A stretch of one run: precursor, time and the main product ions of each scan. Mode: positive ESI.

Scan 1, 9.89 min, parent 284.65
56.0482 6
56.0514 4
60.0426 4
60.0448 3
74.0585 14
74.0609 9
86.0575 14
86.0601 12
88.0379 9
102.0518 5
102.0546 4
104.0728 3
114.0516 16
114.0546 15
132.0644 100
133.0650 5
133.0682 6
134.0953 3
136.0778 3
160.0581 61
161.0596 4
200.8666 3

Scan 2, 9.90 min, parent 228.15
55.0521 57
55.0542 48
58.0630 53
58.0651 60
77.0357 77
77.0382 66
77.0406 50
79.0523 63
91.0508 56
91.0548 65
93.0672 100
105.0676 61
107.0454 77
107.0483 81
111.0431 43
121.0633 45
121.0664 42
124.0755 56
135.0431 46
149.0589 66
163.0361 66
163.0397 60

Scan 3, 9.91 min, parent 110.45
53.0376 6
55.0521 6
55.9337 94
56.9409 34
57.9336 21
58.0287 9
58.0640 71
59.0718 40
59.9295 8
60.9861 6
65.0365 6
67.9336 6
70.0629 7
71.9283 8
71.9307 6
72.9368 100
77.0369 12
77.0394 10
80.0477 10
81.9366 68
100.0745 19
107.0730 5

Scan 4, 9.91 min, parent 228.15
55.0531 67
56.0482 45
58.0630 54
70.0629 53
77.0369 71
79.0523 73
83.0472 43
91.0508 74
91.0535 92
93.0686 100
107.0483 72
111.0431 57
121.0618 52
124.0755 53
135.0415 43
136.0761 46
149.0589 58
155.0658 47
155.0693 41
163.0379 74
165.0518 52
165.0554 46

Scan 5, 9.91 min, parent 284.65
56.0451 4
56.0493 5
60.0426 6
70.0641 5
74.0585 9
86.0575 13
88.0366 9
88.0392 8
102.0518 7
102.0603 3
104.0684 5
114.0530 17
114.0605 3
132.0644 100
133.0649 4
133.0682 5
133.0714 5
160.0581 70
161.0649 4
161.0685 4
200.8725 4
282.2162 3

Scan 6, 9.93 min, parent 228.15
55.0531 54
58.0640 60
70.0629 50
77.0382 60
79.0535 66
91.0521 69
91.0548 63
93.0659 48
93.0686 82
107.0483 90
111.0431 50
114.0635 48
121.0649 56
135.0398 45
135.0447 50
138.0880 51
149.0606 55
163.0379 66
208.1177 60
226.1065 49
226.1276 100
226.1319 60

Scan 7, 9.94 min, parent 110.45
53.0376 7
53.9380 6
55.9337 100
56.9409 40
57.9336 20
57.9368 9
58.0277 19
58.0534 9
58.0555 9
58.0577 11
58.0641 51
59.0718 27
59.9284 7
60.9851 6
65.0377 7
69.0315 8
71.9284 10
72.9356 64
77.0357 12
80.0478 9
81.9366 74
100.0746 39

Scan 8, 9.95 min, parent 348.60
70.0630 13
70.0653 18
73.0447 20
132.0031 16
136.0697 19
153.0672 14
166.8605 15
166.8659 16
166.8695 14
167.0763 22
180.0618 100
181.0616 17
327.0667 16
327.0794 22
332.1848 26
332.1899 23
333.1425 16
335.1184 14
336.1472 21
339.1500 14
341.1255 18
346.1535 15

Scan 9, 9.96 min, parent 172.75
55.0542 34
56.0482 40
56.9420 98
58.0641 35
58.0662 35
70.0641 28
72.9344 40
72.9380 41
77.0345 32
77.0370 55
79.0536 32
80.0490 35
91.0522 38
94.0640 31
97.9665 67
97.9693 61
97.9721 31
103.0527 75
105.0677 45
107.0484 69
120.0784 94
135.0415 100

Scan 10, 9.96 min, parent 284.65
56.0482 5
60.0437 4
74.0585 9
74.0609 8
86.0588 13
86.0614 10
88.0379 7
88.0419 6
102.0518 8
102.0561 5
104.0656 3
104.0713 4
114.0531 21
132.0064 10
132.0644 100
133.0666 5
133.0699 5
160.0599 65
161.0561 5
161.0632 4
282.1409 5
283.1322 4

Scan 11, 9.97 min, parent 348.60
70.0629 11
73.0447 11
100.0478 12
110.0570 14
132.0063 13
164.0667 15
164.0703 13
166.8640 18
166.8676 12
178.0909 11
180.0503 19
180.0560 88
180.0598 100
181.0596 12
215.0400 10
327.0741 16
327.0868 13
332.1846 37
336.1624 10
338.1654 15
340.1174 13
346.1271 12

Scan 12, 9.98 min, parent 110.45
53.0376 7
55.9337 100
56.9409 41
57.9336 25
58.0277 19
58.0491 6
58.0533 9
58.0565 9
58.0597 14
58.0651 43
59.0675 6
59.0718 21
59.9295 8
60.9850 7
71.9271 8
71.9295 8
72.9367 60
77.0357 10
77.0382 8
80.0477 8
81.9366 73
100.0745 48

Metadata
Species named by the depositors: Water
Sample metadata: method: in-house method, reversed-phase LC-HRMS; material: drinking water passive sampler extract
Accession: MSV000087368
